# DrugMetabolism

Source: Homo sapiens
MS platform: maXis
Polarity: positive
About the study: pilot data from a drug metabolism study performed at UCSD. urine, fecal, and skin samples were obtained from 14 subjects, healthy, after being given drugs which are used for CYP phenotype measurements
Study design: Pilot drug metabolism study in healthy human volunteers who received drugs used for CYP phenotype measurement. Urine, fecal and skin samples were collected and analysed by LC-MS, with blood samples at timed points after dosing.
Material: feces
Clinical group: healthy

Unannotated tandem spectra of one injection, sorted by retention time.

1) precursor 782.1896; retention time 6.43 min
m/z	782.184	663.456	551.332	507.108	504.109	446.123	431.082	430.093	423.287	374.111	373.102	371.103	367.352	359.016	355.069	337.096	302.064	300.078	299.079	297.082	142.998	87.040
Relative intensity	100	17	15	14	15	29	29	21	12	16	20	15	12	13	13	12	13	17	16	14	12	12

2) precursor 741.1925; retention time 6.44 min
m/z	507.102	505.102	504.114	503.111	431.089	430.091	429.088	416.036	415.038	360.030	359.033	357.061	355.072	341.010	301.058	300.067	299.062	281.055	239.095	225.044	175.129	167.057
Relative intensity	13	22	34	83	19	29	28	18	30	21	31	14	41	16	20	19	100	34	39	15	15	19

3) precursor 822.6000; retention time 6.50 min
m/z	542.415	425.315	367.267	358.263	349.257	337.109	316.721	291.220	263.033	262.194	233.175	231.157	223.068	204.153	195.149	175.132	157.119	117.089	115.073	108.082	101.096	79.060
Relative intensity	14	16	16	11	28	39	14	40	11	26	37	17	11	46	19	100	43	89	17	21	18	17

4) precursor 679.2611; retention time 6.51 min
m/z	409.257	367.134	366.141	365.137	338.110	337.106	267.175	173.077
Relative intensity	2	3	24	100	5	40	2	2

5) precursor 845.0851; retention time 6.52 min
m/z	845.086	843.568	843.101	842.600	842.096	840.756	765.006	737.499	655.010	561.396	533.187	506.324	452.418	388.941	338.110	337.108	313.097	296.804	287.151	279.080	157.100	117.074
Relative intensity	100	33	5	8	12	5	5	7	5	6	5	5	5	7	5	6	8	5	5	6	8	6

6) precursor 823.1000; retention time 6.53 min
m/z	657.487	407.294	367.270	349.252	337.101	291.720	291.217	263.197	262.197	233.175	224.170	204.151	195.149	176.137	175.132	166.126	137.105	117.089	115.072	108.083	99.076	87.044
Relative intensity	17	17	19	16	27	26	32	25	20	59	35	20	19	15	98	32	22	100	30	51	41	18

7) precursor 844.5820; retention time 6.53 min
m/z	844.578	842.584	841.653	841.574	840.698	696.500	686.707	641.424	490.798	474.859	428.103	418.190	389.253	345.214	338.095	337.105	274.210	258.170	233.177	217.105	159.972	117.090
Relative intensity	100	5	4	5	5	4	5	6	3	6	5	4	6	5	5	8	3	6	9	4	3	4

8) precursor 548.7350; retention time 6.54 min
m/z	546.006	515.235	501.196	490.994	486.701	442.259	367.309	353.411	337.098	325.055	299.344	298.343	296.037	294.000	293.220	291.219	288.841	283.077	175.133	133.079	117.088	99.080
Relative intensity	64	74	59	100	59	69	59	82	67	90	59	82	59	59	92	56	64	62	95	59	100	56

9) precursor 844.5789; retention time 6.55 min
m/z	844.581	842.721	842.134	841.927	795.544	625.762	579.064	564.396	534.371	533.040	530.075	506.334	472.886	409.350	396.282	389.765	365.140	355.101	337.098	258.056	213.125	166.126
Relative intensity	100	3	5	3	5	4	3	4	4	3	3	5	3	4	5	3	5	3	5	4	5	4

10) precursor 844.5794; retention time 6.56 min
m/z	844.577	843.005	842.628	842.581	842.089	839.640	738.502	711.107	699.595	679.454	553.937	519.046	419.096	338.136	337.150	337.106	331.227	273.188	251.163	175.133	101.095	99.067
Relative intensity	100	4	9	5	7	3	3	3	3	4	3	3	3	3	3	12	5	7	3	3	3	3

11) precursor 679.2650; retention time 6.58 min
m/z	663.448	461.670	366.137	365.137	338.114	337.107	291.883
Relative intensity	2	2	11	100	9	42	2

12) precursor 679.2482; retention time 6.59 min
m/z	677.460	497.413	367.144	366.138	365.138	365.082	338.108	337.105
Relative intensity	2	2	4	23	100	4	12	68

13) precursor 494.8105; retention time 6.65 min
m/z	494.804	489.807	487.812	472.779	471.792	469.797	445.798	426.801	408.789	397.790	381.799	379.809	363.793	361.797	336.805	318.792	308.814	301.816	247.066	211.092	173.085	113.131
Relative intensity	7	100	27	7	26	9	7	21	15	10	22	15	21	22	19	20	8	7	8	9	8	7

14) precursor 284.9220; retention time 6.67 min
m/z	281.902	279.906	273.026	264.887	263.889	262.985	262.902	261.896	251.911	245.878	243.888	240.870	238.876	235.901	233.901	230.870	220.874	215.888	195.868	192.875	148.962	116.973
Relative intensity	8	48	7	12	41	6	17	100	13	17	36	9	18	11	34	7	22	7	6	6	10	6

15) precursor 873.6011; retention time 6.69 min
m/z	873.606	871.648	871.618	870.552	833.504	828.918	822.557	737.508	674.627	644.938	622.046	529.010	473.039	421.912	411.242	378.893	349.248	321.393	302.208	185.135	184.118	171.104
Relative intensity	100	6	5	5	6	5	7	7	5	5	5	5	5	6	6	5	6	7	5	5	5	5

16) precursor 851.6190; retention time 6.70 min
m/z	523.380	407.314	349.259	337.100	320.245	309.227	262.197	234.177	233.174	204.156	195.149	176.135	175.131	166.128	157.117	137.105	117.086	115.072	108.083	101.091	99.078	87.036
Relative intensity	18	15	40	17	16	16	42	38	100	29	36	21	43	36	18	49	53	23	47	17	25	24

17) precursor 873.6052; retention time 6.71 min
m/z	873.603	871.114	870.589	866.881	795.562	667.390	608.786	586.053	537.331	505.345	441.994	337.101	321.014	310.203	308.044	259.908	253.259	230.123	186.122	155.057	115.076	81.029
Relative intensity	100	10	4	5	5	4	5	4	4	7	4	5	4	6	5	5	4	5	12	5	5	5

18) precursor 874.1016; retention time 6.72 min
m/z	874.104	872.583	872.141	871.115	814.381	812.537	743.862	737.448	621.418	505.325	499.283	475.764	438.156	425.219	405.968	371.242	293.029	257.131	233.172	156.991	130.998	99.077
Relative intensity	100	13	7	5	5	5	6	5	8	7	5	7	5	5	6	5	6	6	5	9	5	6

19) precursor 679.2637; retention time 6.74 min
m/z	367.146	366.143	365.137	339.111	338.112	337.103
Relative intensity	3	22	100	3	10	33

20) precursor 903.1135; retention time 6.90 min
m/z	903.127	901.156	900.153	894.981	878.041	866.293	865.310	840.073	826.904	650.938	621.410	579.535	537.282	513.666	496.094	466.338	357.046	266.812	223.132	186.125	157.102	107.080
Relative intensity	100	6	19	6	6	6	6	7	6	6	6	7	8	6	7	6	7	6	6	7	14	6

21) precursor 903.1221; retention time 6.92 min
m/z	903.125	901.159	900.135	899.182	854.607	835.554	810.709	804.563	795.560	756.661	630.632	619.022	570.119	483.005	463.940	377.076	365.132	331.715	297.027	273.182	186.124	183.098
Relative intensity	100	10	24	6	9	9	7	7	7	8	7	7	6	7	7	7	6	9	6	9	13	8

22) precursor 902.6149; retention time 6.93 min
m/z	902.625	901.034	900.633	900.539	900.140	865.306	856.374	836.955	733.546	679.455	630.314	621.423	585.363	548.810	542.825	450.734	357.946	273.197	209.874	175.137	157.128	115.071
Relative intensity	100	4	8	5	17	5	4	4	5	4	3	3	4	3	3	3	4	5	4	6	4	4

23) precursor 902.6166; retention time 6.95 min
m/z	902.620	900.634	900.161	900.105	877.805	861.154	857.889	713.153	704.010	695.936	679.443	536.706	475.018	447.306	446.015	311.161	273.184	252.987	244.164	227.020	175.132	108.085
Relative intensity	100	6	11	4	3	4	5	3	3	3	3	3	3	5	3	4	6	3	4	4	3	3

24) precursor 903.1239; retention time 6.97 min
m/z	903.130	900.674	900.632	899.966	891.635	869.541	859.993	822.782	821.384	734.742	700.298	661.492	625.112	613.070	535.105	520.323	473.191	412.733	386.958	337.117	235.160	137.106
Relative intensity	100	23	22	12	12	15	14	12	11	12	14	15	11	17	11	19	11	12	10	10	13	12

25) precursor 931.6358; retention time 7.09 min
m/z	931.637	929.663	928.657	850.688	810.880	716.255	666.560	549.207	507.044	505.334	496.706	483.066	393.449	372.109	342.198	337.105	267.168	250.121	247.048	181.069	175.137	87.038
Relative intensity	100	29	8	9	6	6	9	9	6	6	6	6	7	6	7	14	7	7	6	7	6	6

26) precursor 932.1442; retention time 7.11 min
m/z	932.151	929.165	888.451	853.561	852.098	826.983	795.540	716.069	680.459	632.754	606.217	587.507	558.412	555.071	532.988	504.842	366.139	331.230	327.147	287.047	246.888	206.143
Relative intensity	100	8	7	6	8	7	15	9	6	8	6	8	6	7	6	7	6	9	6	9	8	8

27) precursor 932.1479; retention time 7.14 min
m/z	932.145	929.952	929.678	929.160	925.094	890.109	849.257	795.536	737.517	680.468	606.238	538.896	432.779	360.260	333.176	331.736	329.063	308.841	234.896	175.111	166.127	158.982
Relative intensity	100	7	12	11	8	14	8	11	9	10	7	6	7	7	7	9	6	9	8	13	10	8

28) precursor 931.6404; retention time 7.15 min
m/z	931.647	929.670	929.149	927.685	912.531	800.021	737.562	718.999	704.344	623.416	621.415	562.992	546.761	447.304	409.037	389.275	367.261	366.140	306.992	255.144	223.064	186.122
Relative intensity	100	17	9	5	8	5	5	5	5	5	15	8	5	6	7	5	5	6	5	5	5	7

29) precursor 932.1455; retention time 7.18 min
m/z	932.146	930.172	929.257	929.157	924.014	920.645	909.995	903.630	870.845	844.782	785.548	682.721	643.074	574.116	553.034	447.285	367.271	362.681	356.076	174.073	117.090	101.092
Relative intensity	100	8	5	17	6	6	5	6	5	5	5	5	6	5	5	7	5	4	5	6	9	4

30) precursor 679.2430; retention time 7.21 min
m/z	367.142	366.140	365.137	338.109	337.107	243.098
Relative intensity	4	21	100	10	42	4

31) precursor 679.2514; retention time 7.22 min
m/z	677.466	367.141	366.140	365.330	365.137	339.110	338.110	337.103	332.096	281.201	217.093	146.115
Relative intensity	3	5	33	2	100	2	14	60	3	3	2	3

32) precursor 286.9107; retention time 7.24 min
m/z	281.900	280.910	271.913	265.897	265.046	264.895	263.891	262.893	261.899	258.885	251.912	245.880	244.884	240.873	238.887	235.894	234.907	233.900	232.872	223.874	222.880	217.888
Relative intensity	49	30	11	17	12	25	100	35	22	15	36	28	14	19	12	33	11	34	12	14	14	12

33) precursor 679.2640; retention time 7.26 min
m/z	639.039	366.138	365.136	338.107	337.106
Relative intensity	2	22	100	9	51

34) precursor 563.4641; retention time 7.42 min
m/z	563.470	508.409	507.389	327.334	311.348	311.313	310.353	310.312	309.324	299.310	283.308	283.278	282.279	281.299	239.114	238.117	237.113	210.119	209.118	181.047	153.054	117.092
Relative intensity	14	6	5	14	3	9	3	83	18	11	8	18	100	11	6	8	18	6	23	5	6	4

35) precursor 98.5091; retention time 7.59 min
m/z	97.006	96.006	94.130	92.999	92.949	90.943	89.939	88.000	87.102	87.000	82.993	78.021	77.994	77.932	76.995
Relative intensity	25	90	4	4	3	13	3	2	3	100	7	5	14	2	4

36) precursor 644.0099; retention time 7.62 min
m/z	644.012	638.993	624.997	624.854	622.036	586.284	575.673	574.870	574.687	571.833	543.784	530.766	512.242	487.664	479.333	407.235	407.065	367.279	309.851	262.870	249.049	216.065
Relative intensity	100	9	7	9	9	8	7	15	8	9	11	9	8	8	9	8	9	9	8	9	7	11
